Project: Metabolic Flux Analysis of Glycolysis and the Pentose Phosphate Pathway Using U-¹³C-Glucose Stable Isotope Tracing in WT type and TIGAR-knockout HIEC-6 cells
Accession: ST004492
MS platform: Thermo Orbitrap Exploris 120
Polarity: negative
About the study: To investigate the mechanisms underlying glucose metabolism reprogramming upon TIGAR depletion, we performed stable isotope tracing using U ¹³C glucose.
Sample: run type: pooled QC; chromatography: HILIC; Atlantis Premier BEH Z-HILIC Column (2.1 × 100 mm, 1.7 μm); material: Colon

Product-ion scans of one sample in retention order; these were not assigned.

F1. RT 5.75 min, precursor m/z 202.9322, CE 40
59.0139, 225
78.9592, 472
80.9652, 426
120.9971, 92
158.9254, 364
171.8208, 43
201.0715, 999
201.0928, 76
202.9331, 628

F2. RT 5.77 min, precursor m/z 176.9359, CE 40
78.9591, 999
158.9256, 200
176.9361, 191

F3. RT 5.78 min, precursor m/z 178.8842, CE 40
78.9591, 999

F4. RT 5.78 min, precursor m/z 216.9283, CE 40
59.0139, 83
78.9591, 519
96.9697, 761
99.9257, 43
116.9286, 791
174.9924, 20
198.9181, 86
199.8512, 999
201.0714, 84
202.0788, 172
203.0869, 152

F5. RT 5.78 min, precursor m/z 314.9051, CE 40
78.9591, 381
96.9697, 999
144.1376, 21
162.0233, 21
198.9180, 301
201.0711, 452
202.0788, 778
203.0870, 904
216.9288, 317
219.0818, 31
278.8680, 45

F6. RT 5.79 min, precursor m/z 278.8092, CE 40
59.9426, 26
78.9592, 559
111.0499, 32
147.8800, 23
178.8851, 52
179.8852, 30
196.8947, 109
197.8958, 108
201.0715, 517
202.0788, 999
203.0868, 813

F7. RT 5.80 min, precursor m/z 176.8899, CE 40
78.9591, 999
158.9255, 182

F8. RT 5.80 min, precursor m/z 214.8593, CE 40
78.9591, 272
114.9342, 401
116.9287, 411
170.9157, 120
197.8567, 999
201.0715, 299
202.0788, 548
203.0868, 567
214.8594, 725

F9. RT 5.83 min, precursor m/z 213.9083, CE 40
78.9592, 999
169.9187, 250
171.8981, 20
197.8568, 23
201.0716, 292
202.0788, 587
203.0870, 648
213.9082, 172

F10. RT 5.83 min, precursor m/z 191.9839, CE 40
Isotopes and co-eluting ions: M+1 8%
59.0139, 941
78.9591, 999
112.0123, 127
118.1539, 50
132.9710, 167
176.9604, 102
178.1486, 58

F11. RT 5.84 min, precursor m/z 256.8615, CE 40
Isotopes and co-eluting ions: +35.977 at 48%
78.9592, 468
109.8532, 25
201.0717, 472
202.0788, 934
203.0871, 999
238.8527, 70
256.8626, 268

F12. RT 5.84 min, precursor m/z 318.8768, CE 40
78.9592, 794
96.9696, 296
100.1309, 38
116.9286, 77
177.9045, 54
180.9078, 110
198.9186, 51
201.0719, 607
202.0788, 999
203.0870, 946
244.8301, 174
246.1881, 29
300.8671, 248
